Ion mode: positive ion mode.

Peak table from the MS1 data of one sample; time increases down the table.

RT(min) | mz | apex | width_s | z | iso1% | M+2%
0.07 | 186.959 | 2.4e1 | 9 | - | - | -
0.10 | 156.970 | 9.1e0 | 4 | - | - | -
0.13 | 142.965 | 1.3e1 | 7 | - | - | -
0.17 | 186.965 | 2.5e1 | 4 | - | - | -
0.19 | 182.976 | 1.9e1 | 6 | - | - | -
0.21 | 135.948 | 1.4e1 | 10 | - | - | -
0.21 | 111.028 | 8.9e0 | 7 | - | - | -
0.23 | 139.968 | 1.2e1 | 5 | - | - | -
0.24 | 158.005 | 1.5e1 | 3 | - | - | -
0.24 | 258.892 | 1.1e1 | 4 | - | - | -
0.25 | 113.966 | 4.8e1 | 27 | - | - | -
0.27 | 145.932 | 1.9e1 | 3 | - | - | -
0.29 | 142.960 | 1.3e1 | 10 | - | - | -
0.30 | 118.946 | 1.0e1 | 9 | - | - | -
0.30 | 145.936 | 2.3e1 | 4 | - | - | -
0.33 | 159.966 | 1.0e1 | 4 | - | - | -
0.34 | 112.958 | 1.1e1 | 6 | - | - | -
0.34 | 107.955 | 9.1e0 | 5 | - | - | -
0.35 | 184.981 | 1.0e1 | 3 | - | - | -
0.36 | 186.964 | 2.5e1 | 16 | - | - | -
0.36 | 195.917 | 9.1e0 | 5 | - | - | -
0.37 | 117.938 | 2.5e1 | 24 | - | - | -
0.38 | 145.936 | 3.2e1 | 12 | - | - | -
0.40 | 158.010 | 1.7e1 | 6 | - | - | -
0.41 | 135.948 | 1.4e1 | 6 | - | - | -
0.42 | 111.028 | 1.0e1 | 5 | - | - | -
0.43 | 142.969 | 1.4e1 | 5 | - | - | -
0.46 | 128.954 | 4.5e1 | 11 | - | - | -
0.47 | 159.968 | 9.1e0 | 3 | - | - | -
0.48 | 130.971 | 4.6e1 | 17 | - | - | -
0.51 | 143.966 | 2.0e1 | 10 | - | - | -
0.51 | 118.945 | 1.4e1 | 3 | - | - | -
0.56 | 142.965 | 1.3e1 | 6 | - | - | -
0.61 | 145.937 | 3.0e1 | 6 | - | - | -
0.61 | 135.946 | 1.5e1 | 7 | - | - | -
0.63 | 102.015 | 8.1e0 | 13 | - | - | -
0.67 | 146.167 | 2.5e1 | 5 | - | - | -
0.69 | 105.963 | 8.1e0 | 4 | - | - | -
0.70 | 130.021 | 2.8e1 | 4 | - | - | -
0.70 | 529.865 | 2.7e1 | 3 | - | - | -
0.70 | 585.894 | 2.7e1 | 3 | - | - | -
0.70 | 753.869 | 2.5e1 | 3 | - | - | -
0.70 | 443.879 | 2.4e1 | 3 | - | - | -
0.70 | 417.868 | 2.2e1 | 3 | - | - | -
0.70 | 868.845 | 2.2e1 | 2 | - | - | -
0.70 | 468.907 | 1.5e1 | 3 | - | - | -
0.70 | 984.802 | 1.0e1 | 4 | - | - | -
0.71 | 613.882 | 4.9e1 | 3 | - | - | -
0.71 | 441.889 | 4.2e1 | 3 | - | - | -
0.71 | 444.833 | 4.2e1 | 4 | - | - | -
0.71 | 610.891 | 4.1e1 | 4 | - | - | -
0.71 | 754.866 | 3.7e1 | 3 | - | - | -
0.71 | 256.948 | 3.6e1 | 4 | - | - | -
0.71 | 497.912 | 3.3e1 | 3 | - | - | -
0.71 | 116.986 | 3.1e1 | 4 | - | - | -
0.71 | 115.991 | 3.1e1 | 4 | - | - | -
0.71 | 298.946 | 2.9e1 | 4 | - | - | -
0.71 | 152.041 | 2.5e1 | 4 | - | - | -
0.71 | 149.960 | 2.4e1 | 5 | - | - | -
0.71 | 297.946 | 2.3e1 | 3 | - | - | -
0.71 | 757.837 | 2.0e1 | 3 | - | - | -
0.71 | 500.913 | 1.8e1 | 3 | - | - | -
0.71 | 156.017 | 1.6e1 | 4 | - | - | -
0.71 | 785.803 | 1.4e1 | 2 | - | - | -
0.71 | 696.860 | 9.1e0 | 3 | - | - | -
0.72 | 105.006 | 3.5e1 | 4 | - | - | -
0.72 | 555.855 | 3.3e1 | 4 | - | - | -
0.72 | 327.902 | 2.7e1 | 3 | - | - | -
0.72 | 113.016 | 1.8e1 | 4 | - | - | -
0.72 | 151.956 | 1.5e1 | 2 | - | - | -
0.72 | 302.897 | 1.3e1 | 4 | - | - | -
0.72 | 798.830 | 1.2e1 | 4 | - | - | -
0.72 | 285.900 | 1.1e1 | 2 | - | - | -
0.72 | 842.813 | 9.1e0 | 4 | - | - | -
0.72 | 102.022 | 8.1e0 | 3 | - | - | -
0.73 | 133.001 | 3.2e1 | 4 | - | - | -
0.73 | 123.043 | 3.2e1 | 5 | - | - | -
0.73 | 331.858 | 8.1e0 | 3 | - | - | -
0.78 | 967.643 | 3.2e1 | 4 | - | - | -
0.83 | 278.879 | 4.1e1 | 3 | - | - | -
0.83 | 207.015 | 2.4e1 | 3 | - | - | -
0.84 | 134.048 | 4.8e1 | 2 | - | - | -
0.85 | 120.067 | 3.8e1 | 4 | - | - | -
0.85 | 130.973 | 1.1e1 | 5 | - | - | -
0.85 | 170.046 | 4.5e1 | 3 | - | - | -
0.85 | 152.035 | 2.3e1 | 3 | - | - | -
0.87 | 118.089 | 5.0e1 | 3 | - | - | -
0.87 | 185.034 | 4.9e1 | 2 | - | - | -
0.87 | 261.046 | 2.5e1 | 5 | - | - | -
0.87 | 285.020 | 1.7e1 | 3 | - | - | -
0.88 | 127.043 | 4.8e1 | 3 | - | - | -
0.88 | 310.815 | 1.5e1 | 3 | - | - | -
0.89 | 116.047 | 3.1e1 | 2 | - | - | -
0.89 | 199.049 | 1.8e1 | 4 | - | - | -
0.93 | 134.049 | 4.0e1 | 5 | - | - | -
0.94 | 1054.321 | 4.9e1 | 2 | - | - | -
0.94 | 900.213 | 4.3e1 | 2 | - | - | -
0.94 | 1050.341 | 3.8e1 | 3 | - | - | -
0.94 | 541.641 | 3.0e1 | 4 | 2 | 89 | -
0.94 | 1054.813 | 2.8e1 | 2 | - | - | -
